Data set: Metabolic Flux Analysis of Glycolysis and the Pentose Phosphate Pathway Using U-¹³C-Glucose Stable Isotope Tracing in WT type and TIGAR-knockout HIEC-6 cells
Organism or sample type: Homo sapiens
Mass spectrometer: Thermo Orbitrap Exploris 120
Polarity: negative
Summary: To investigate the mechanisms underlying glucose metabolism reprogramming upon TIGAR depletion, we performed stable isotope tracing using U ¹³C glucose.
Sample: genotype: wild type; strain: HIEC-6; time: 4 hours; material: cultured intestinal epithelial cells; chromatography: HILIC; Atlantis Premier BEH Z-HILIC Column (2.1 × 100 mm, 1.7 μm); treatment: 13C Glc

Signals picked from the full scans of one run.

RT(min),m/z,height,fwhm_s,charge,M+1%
6.84,177.903,4.4e5,14,-,-
6.84,237.953,1.4e5,8,-,-
6.85,118.927,3.7e5,2,-,-
6.85,191.984,5.6e5,11,-,-
6.85,177.895,1.8e5,32,-,-
6.86,135.895,9.3e5,4,-,-
6.86,199.851,2.0e5,1,-,-
6.86,196.904,3.6e5,16,-,-
6.86,120.032,1.9e5,36,-,-
6.87,132.900,4.5e5,6,-,-
6.87,173.104,9.9e5,4,-,-
6.88,194.901,1.7e5,2,-,-
6.89,194.900,1.8e5,10,-,-
6.90,135.895,9.2e5,1,-,-
6.90,96.970,3.5e5,11,-,-
6.90,199.851,3.3e5,5,-,-
6.92,213.908,1.6e5,25,-,-
6.92,99.926,3.8e5,5,-,-
6.93,135.895,9.9e5,3,1,6
6.94,141.017,1.1e6,11,-,-
6.95,236.971,1.1e6,7,-,-
6.96,180.842,1.6e5,28,-,-
6.96,168.989,3.7e5,2,-,-
6.97,78.959,2.8e5,3,-,-
6.97,276.821,2.9e5,11,-,-
6.98,296.829,1.6e5,11,-,-
6.99,190.986,2.3e5,11,-,-
7.00,135.895,9.8e5,5,-,-
7.00,194.910,2.8e5,2,-,-
7.00,199.851,3.6e5,7,-,-
7.00,99.926,3.2e5,2,-,-
7.00,292.837,2.4e5,10,-,-
7.02,114.934,6.8e5,2,-,-
7.03,168.989,3.7e5,4,-,-
7.03,370.923,2.0e5,89,-,-
7.03,369.925,1.8e5,80,-,-
7.04,114.934,7.3e5,2,-,-
7.05,177.903,3.0e5,3,-,-
7.05,135.895,9.9e5,3,-,-
7.05,117.929,1.6e6,2,-,-
7.05,191.984,5.4e5,11,-,-
7.05,137.892,3.2e5,7,-,-
7.06,114.934,7.6e5,2,-,-
7.06,145.098,7.1e5,2,-,-
7.06,99.926,3.8e5,4,-,-
7.06,78.959,2.8e5,6,-,-
7.07,177.903,3.3e5,1,-,-
7.07,270.889,1.5e5,16,-,-
7.08,145.098,1.2e6,2,-,-
7.08,134.047,1.6e5,78,-,-
7.09,201.026,2.5e5,39,-,-
7.09,114.934,9.1e5,2,-,-
7.09,132.900,4.9e5,6,-,-
7.09,168.989,3.4e5,3,-,-
7.10,99.926,4.0e5,3,-,-
7.10,238.913,2.3e5,13,-,-
7.10,176.895,1.4e6,2,-,-
7.10,135.895,9.1e5,1,-,-
7.11,192.911,1.5e6,22,-,-
7.11,145.098,1.6e6,3,-,-
7.11,304.979,4.6e5,18,-,-
7.11,322.058,3.6e5,9,-,-
7.11,314.930,1.8e5,9,-,-
7.11,73.029,1.7e5,13,-,-
7.11,261.039,1.4e5,9,-,-
7.12,135.895,9.7e5,2,-,-
7.12,196.903,7.0e5,18,-,-
7.12,114.934,7.7e5,2,-,-
7.12,114.949,1.6e5,28,-,-
7.13,168.989,4.0e5,6,-,-
7.13,176.895,1.3e6,6,-,-
7.13,236.953,8.2e5,15,-,-
7.13,273.883,5.0e5,18,-,-
7.13,227.101,1.8e5,9,-,-
7.14,145.098,1.5e6,2,1,8
7.14,141.017,9.3e5,5,-,-
7.14,262.037,1.7e5,7,-,-
7.14,321.060,1.7e5,7,-,-
7.14,197.903,1.4e5,15,-,-
7.14,135.895,8.8e5,1,1,7
7.14,177.903,4.2e5,13,-,-
7.14,177.895,1.9e5,24,-,-
7.15,96.970,2.9e5,5,-,-
7.16,118.927,4.6e5,43,-,-
7.16,99.926,4.1e5,4,-,-
7.16,196.904,3.7e5,24,-,-
7.16,274.880,2.0e5,14,-,-
7.16,194.909,3.6e5,2,-,-
7.17,145.098,1.2e6,4,-,-
7.18,194.911,1.9e5,5,-,-
7.19,135.895,9.6e5,4,-,-
7.19,141.017,8.9e5,2,-,-
7.20,132.900,4.5e5,2,-,-
7.20,137.892,3.7e5,2,-,-
7.20,192.911,1.2e6,2,-,-
7.21,168.989,3.7e5,2,-,-
7.21,194.901,1.8e5,2,-,-
7.22,135.895,9.1e5,2,-,-
7.22,99.926,3.6e5,2,-,-
7.22,194.912,1.5e5,9,-,-
